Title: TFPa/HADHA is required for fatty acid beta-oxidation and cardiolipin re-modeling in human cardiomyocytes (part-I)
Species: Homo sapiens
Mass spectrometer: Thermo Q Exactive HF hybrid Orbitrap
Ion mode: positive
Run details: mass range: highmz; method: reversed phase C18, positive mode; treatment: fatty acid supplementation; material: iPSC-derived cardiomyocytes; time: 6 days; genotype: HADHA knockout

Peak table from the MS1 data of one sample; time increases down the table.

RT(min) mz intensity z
4.91 1929.875 3.4e5 2
4.91 1902.388 2.9e5 -
4.91 1919.900 2.8e5 2
4.91 1901.873 2.7e5 -
4.91 1987.396 2.6e5 -
4.91 1548.593 2.5e5 -
4.92 1962.398 4.3e5 -
4.92 1937.891 4.2e5 -
4.92 1894.915 4.0e5 -
4.92 1913.387 2.9e5 1
4.93 1535.597 3.7e5 -
4.94 1532.489 4.1e5 -
4.94 1950.886 4.0e5 1
4.94 1975.399 3.6e5 1
4.94 1939.382 3.3e5 -
4.94 1945.901 3.1e5 1
4.94 1459.066 3.0e5 -
4.94 1933.893 2.9e5 -
4.94 1975.913 2.5e5 2
4.95 1951.385 3.8e5 -
4.95 1565.617 3.5e5 -
4.96 1626.092 4.2e5 1
4.96 1537.078 3.4e5 -
4.96 1955.400 2.6e5 -
4.97 1615.137 1.8e5 -
4.97 1602.081 1.7e5 -
4.97 1934.888 1.5e5 2
4.98 1927.883 3.8e5 -
4.98 1964.398 3.2e5 -
4.98 1947.894 3.1e5 -
4.98 1488.041 3.1e5 1
4.98 1925.879 2.8e5 1
4.98 1542.591 2.6e5 -
4.98 1585.120 2.3e5 -
4.98 1977.380 2.3e5 -
4.98 1973.885 2.2e5 -
4.98 1957.898 1.6e5 -
4.98 1613.100 6.9e4 -
4.99 1595.083 3.6e5 -
4.99 1953.390 2.8e5 -
4.99 1940.385 2.7e5 -
4.99 1968.381 1.4e5 -
5.00 1949.411 4.1e5 -
5.00 1960.388 3.9e5 1
5.00 1502.016 3.6e5 1
5.00 1938.381 3.3e5 -
5.00 1950.387 3.3e5 -
5.00 1604.107 2.8e5 -
5.00 1644.106 2.7e5 -
5.00 1964.872 2.5e5 1
5.00 1952.881 2.5e5 1
5.00 1976.894 2.3e5 -
5.00 1970.404 2.2e5 -
5.00 1587.612 1.8e5 -
5.00 1593.615 1.8e5 -
5.00 1203.830 1.7e5 -
5.00 1614.123 1.6e5 -
5.00 1904.840 1.1e5 2
5.01 1568.467 3.8e5 1
5.01 1460.060 3.6e5 1
5.01 1557.610 3.5e5 1
5.01 1595.609 3.0e5 1
5.01 1927.367 3.0e5 1
5.01 1972.394 2.9e5 1
5.01 1546.582 2.8e5 1
5.01 1582.612 2.8e5 2
5.01 1430.028 2.5e5 -
5.01 1600.151 2.5e5 -
5.01 1958.896 2.4e5 -
5.01 1961.885 2.2e5 -
5.01 1915.862 2.0e5 1
5.01 1928.881 1.9e5 -
5.01 1966.375 1.9e5 -
5.01 1987.399 1.8e5 -
5.01 1918.368 1.7e5 -
5.01 1606.605 1.6e5 -
5.01 1608.597 1.6e5 2
5.01 1619.615 1.5e5 -
5.01 1905.858 1.5e5 -
5.01 1511.089 1.4e5 -
5.02 1938.879 3.5e5 1
5.02 1952.384 2.3e5 -
5.02 1989.885 8.0e4 -
5.02 1970.877 2.1e5 -
5.02 1980.867 1.2e5 -
5.02 1728.128 1.1e5 -
5.03 1596.082 4.3e5 -
5.03 1695.139 3.6e5 1
5.03 1521.089 3.0e5 -
5.03 1648.137 2.9e5 -
5.03 1945.347 1.8e5 -
5.03 1480.123 1.8e5 -
5.03 1651.079 1.8e5 1
5.03 1571.569 1.4e5 -
5.03 1281.798 1.4e5 1
5.03 1670.116 1.1e5 -
5.03 1478.023 1.0e5 -
5.03 1448.071 1.0e5 -
5.03 1645.200 8.2e4 -
5.04 1456.040 4.2e5 1
5.04 1486.081 4.0e5 1
5.04 1958.346 2.1e5 -
5.04 1932.360 2.0e5 -
5.04 1700.075 2.0e5 1
5.04 1617.167 1.6e5 -
5.04 1561.583 1.2e5 -
5.04 1303.784 1.1e5 1
5.04 1585.568 1.1e5 -
5.04 1997.334 9.5e4 -
5.05 1450.117 1.6e5 1
5.05 1550.562 1.5e5 -
5.05 1587.074 1.3e5 -
5.05 1987.332 1.1e5 -
5.05 1974.350 1.1e5 -
5.05 1297.832 9.0e4 1
5.05 1625.079 7.9e4 -
5.06 1945.850 2.2e5 2
5.06 1943.860 2.0e5 -
5.06 1565.568 1.6e5 1
5.06 1923.836 1.4e5 2
5.06 1927.835 1.4e5 -
5.06 1918.343 1.3e5 -
5.06 1973.832 1.1e5 -
5.06 1962.338 1.0e5 -
5.06 1987.835 9.5e4 -
5.06 1529.555 7.9e4 -
5.06 1329.801 4.5e4 -
5.07 1933.351 1.9e5 2
5.07 1548.594 1.2e5 -
5.07 1950.332 1.2e5 2
5.07 1439.018 1.2e5 -
5.07 1913.334 1.2e5 1
5.07 1535.572 7.8e4 -
5.07 1982.839 4.1e4 -
5.07 1621.193 2.5e5 -
5.07 1958.839 1.7e5 2
5.07 1941.340 1.2e5 1
5.07 1970.380 1.0e5 -
5.08 1572.594 3.5e5 -
5.08 1944.366 3.2e5 1
5.08 1563.581 3.0e5 1
5.08 1934.357 2.8e5 1
5.08 1550.367 2.7e5 1
5.08 1462.082 2.5e5 1
5.08 1560.584 2.4e5 -
5.08 1928.345 2.4e5 -
5.08 1934.853 2.3e5 2
5.08 1955.362 2.1e5 2
5.08 1953.866 1.9e5 -
5.08 1532.311 1.8e5 1
5.08 1964.369 1.8e5 -
5.08 1925.350 1.8e5 1
5.08 1681.122 1.8e5 1
5.08 1543.564 1.7e5 -
5.08 1919.846 1.6e5 1
5.08 1919.349 1.5e5 1
5.08 1568.589 1.5e5 -
5.08 1912.828 1.4e5 1
5.08 1965.859 1.3e5 -
5.08 1901.827 1.3e5 1
5.08 1975.848 1.3e5 -
5.08 1562.597 1.3e5 -
5.08 1532.361 1.3e5 1
5.08 1567.565 1.3e5 -
5.08 1910.340 1.2e5 2
5.08 1586.600 1.1e5 1
5.08 1902.330 1.1e5 1
5.08 1307.816 1.0e5 1
5.08 1906.351 1.0e5 1
5.08 1454.019 1.0e5 1
5.08 1988.365 9.1e4 -
5.08 1330.805 7.9e4 -
5.09 1568.268 3.4e5 1
5.09 1496.052 2.4e5 1
5.09 1930.357 2.3e5 1
5.09 1574.596 2.0e5 1
5.09 1494.078 1.8e5 1
5.09 1583.592 1.7e5 1
5.09 1581.612 1.7e5 -
5.09 1554.570 1.7e5 1
5.09 1552.595 1.5e5 -
5.09 1968.861 1.5e5 1
5.09 1538.570 1.5e5 1
5.09 1638.102 1.5e5 1
5.09 1971.349 1.4e5 1
5.09 1547.588 1.4e5 -
5.09 1570.623 1.3e5 -
5.09 1962.847 1.3e5 1
5.09 1940.854 1.3e5 -
5.09 1932.838 1.1e5 -
5.09 1984.354 1.1e5 -
5.10 1939.358 1.2e5 -
5.10 1976.336 1.1e5 -
5.10 1598.587 9.2e4 -
5.10 1980.370 9.0e4 2
5.10 1978.871 7.3e4 -
5.11 1995.354 1.1e5 -
5.11 1587.606 8.9e4 -
5.11 1989.353 8.3e4 -
5.11 1966.359 7.6e4 -
5.11 1610.602 7.4e4 -
5.11 1558.585 7.3e4 -
5.11 1202.854 6.9e4 -
5.11 1620.099 4.2e5 1
5.11 1538.146 2.7e5 1
5.11 1587.065 2.1e5 -
5.11 1981.351 9.5e4 1
5.11 1640.105 9.3e4 -
5.11 1991.366 7.9e4 1
5.11 1551.594 5.8e4 -
5.12 1458.052 4.2e5 1
5.12 1703.134 3.5e5 1
5.12 1610.086 2.4e5 1
5.12 1626.066 2.3e5 -
5.12 1642.100 1.4e5 1
5.12 1986.858 1.3e5 1
5.12 1636.099 1.3e5 -
5.12 1599.588 1.1e5 -
5.12 1615.112 1.1e5 -
5.12 1513.038 1.1e5 -
5.12 1866.263 1.1e5 1
5.12 1992.864 9.3e4 1
5.12 1997.860 8.6e4 1
5.12 1985.355 8.6e4 1
5.12 1480.044 8.2e4 1
5.12 1995.861 7.7e4 -
5.12 1618.577 5.6e4 1
5.12 1217.789 5.2e4 -
5.12 1725.107 5.2e4 -
5.12 1606.575 4.5e4 -
5.13 1650.088 3.0e5 1
5.13 1231.764 2.0e5 1
5.13 1489.096 9.3e4 -
5.13 1998.339 8.8e4 1
5.13 1994.377 5.7e4 -
5.13 1593.579 5.6e4 -
5.13 1259.792 4.7e4 -
5.13 1731.149 4.6e4 -
5.13 1663.110 4.6e4 -
5.14 1974.878 1.0e5 -
5.14 1962.375 9.3e4 -
5.14 1672.071 8.9e4 1
5.14 1649.146 8.1e4 -
5.14 1441.042 6.8e4 -
5.14 1612.581 6.0e4 -
5.15 1623.031 4.2e4 -
5.15 1794.231 4.0e4 1
5.15 1539.054 1.7e5 1
5.15 1646.131 1.3e5 -
5.15 1257.791 1.2e5 1
5.15 1991.866 5.6e4 -
5.15 1218.795 4.2e4 1
5.15 1925.358 4.1e4 -
5.16 1566.125 3.9e5 -
5.16 1483.083 1.0e5 -
5.16 1958.864 9.4e4 -
5.16 1981.873 8.1e4 -
5.16 1953.854 7.6e4 -
5.16 1985.870 7.3e4 -
5.17 1502.148 3.2e5 -
5.17 1564.171 3.0e5 1
5.17 1467.063 1.4e5 1
5.17 1966.860 1.1e5 -
5.17 1579.578 1.1e5 1
5.17 1616.151 1.1e5 1
5.17 1948.377 9.8e4 -
5.17 1961.871 9.4e4 -
5.17 1985.374 9.4e4 -
5.17 1963.369 9.0e4 -
5.17 1615.090 8.9e4 -
5.17 1958.362 8.4e4 -
5.17 1938.368 8.2e4 -
5.17 1940.375 7.1e4 -
5.17 1565.600 6.7e4 -
5.17 1608.581 6.5e4 -
5.17 1960.360 6.5e4 -
5.17 1611.593 6.3e4 1
5.17 1968.354 6.3e4 1
5.17 1946.875 6.0e4 -
5.17 1609.609 5.1e4 -
5.17 1941.856 5.0e4 -
5.17 1583.143 4.3e5 -
5.17 1524.111 2.0e5 -
5.17 1600.047 1.9e5 1
5.17 1279.785 1.6e5 1
5.17 1647.136 1.5e5 -
5.17 1988.851 1.2e5 1
5.17 1610.186 1.2e5 1
5.17 1592.070 1.0e5 -
5.17 1973.870 1.0e5 1
5.17 1553.605 9.9e4 -
5.17 1979.864 9.2e4 -
5.17 1978.341 8.3e4 -
5.17 1616.589 8.3e4 1
5.17 1561.612 7.8e4 -
5.17 1600.598 7.6e4 1
5.17 1976.376 7.4e4 1
5.17 1913.840 7.3e4 -
5.17 1934.366 7.3e4 -
5.17 1604.588 7.2e4 -
5.17 1994.861 7.1e4 -
5.17 1991.354 7.1e4 -
5.17 1588.606 7.1e4 -
5.17 1559.590 7.0e4 -
5.17 1601.580 6.9e4 1
5.17 1595.578 6.6e4 1
5.17 1556.607 6.5e4 1
5.17 1928.883 6.5e4 -
5.17 1640.085 6.3e4 -
5.17 1694.050 5.8e4 1
5.17 1637.583 5.8e4 -
5.17 1996.367 5.7e4 1
5.17 1540.594 5.7e4 -
5.17 1203.863 5.5e4 -
5.17 1956.358 5.3e4 2
5.17 1650.579 5.2e4 -
5.17 1921.850 5.2e4 -
5.17 1924.353 5.1e4 -
5.17 1626.578 4.9e4 1
5.17 1912.878 4.9e4 -
5.17 1931.360 4.7e4 -
5.17 1478.058 4.4e4 1
5.17 1643.582 4.1e4 -
5.18 1591.589 1.0e5 1
5.18 1624.043 8.5e4 1
5.18 1566.584 8.2e4 -
5.18 1983.854 8.0e4 -
5.18 1585.610 6.4e4 -
5.18 1576.608 6.3e4 -
5.18 1632.590 5.7e4 -
5.19 1544.602 6.8e4 -
5.19 1619.071 5.1e4 -
5.19 1569.578 5.0e4 -
5.19 1460.142 2.6e5 1
5.19 1675.069 1.6e5 1
5.19 1283.795 1.3e5 1
5.19 1639.602 6.4e4 -
5.19 1641.595 5.7e4 -
5.19 1665.603 5.1e4 -
5.19 1645.590 4.9e4 -
5.20 1658.163 4.0e5 1
5.20 1679.139 3.1e5 1
5.20 1677.100 2.6e5 1
5.20 1628.196 2.4e5 -
5.20 1663.116 1.9e5 -
5.20 1701.093 1.2e5 1
5.20 1747.088 1.1e5 1
5.20 1669.112 8.5e4 -
5.20 1686.090 7.6e4 1
5.20 1690.126 4.9e4 -
5.21 1725.108 2.8e5 1
5.21 1695.140 1.3e5 1
5.21 1822.108 1.1e5 1
5.21 1721.157 9.8e4 1
5.21 1243.805 6.9e4 -
5.21 1717.125 5.9e4 1
5.21 1769.079 5.8e4 1
5.21 1663.609 4.7e4 -
5.21 1671.107 4.4e4 -
5.21 1827.152 9.5e4 -
5.21 1743.128 5.1e4 1
5.21 1753.135 4.5e4 -
5.22 1683.179 3.2e5 1
5.22 1804.165 2.4e5 1
5.22 1664.131 2.3e5 1
5.22 1673.158 1.8e5 1
5.22 1795.183 1.7e5 1
5.22 1609.160 1.3e5 -
5.22 1634.140 1.0e5 -
5.22 1612.193 9.0e4 1
5.22 1209.366 5.0e4 -
5.22 1653.635 4.8e4 -
5.23 1582.176 3.5e5 -
5.23 1548.192 2.8e5 1
5.23 1630.218 2.8e5 -
5.23 1557.176 2.4e5 -
5.23 1699.177 2.0e5 1
5.23 1654.220 1.8e5 1
5.23 1522.163 1.7e5 -
5.23 1263.820 1.7e5 -
5.23 1670.207 1.2e5 1
5.23 1614.208 1.2e5 1
5.23 1447.121 8.7e4 -
5.23 1661.102 7.2e4 1
5.23 1635.079 4.1e5 1
5.24 1551.217 1.6e5 -
5.24 1405.113 1.3e5 1
5.25 1563.080 3.6e5 -
5.25 1582.192 3.2e5 -
5.25 1482.081 2.6e5 1
5.25 1474.577 1.9e5 -
5.25 1477.609 1.7e5 -
5.25 1829.383 1.5e5 -
5.25 1514.074 1.5e5 -
5.25 1631.217 1.3e5 -
5.25 1440.040 1.0e5 1
5.26 1530.078 3.2e5 1
5.26 1442.097 2.0e5 1
5.26 1835.825 1.6e5 2
5.27 1398.029 2.9e5 1
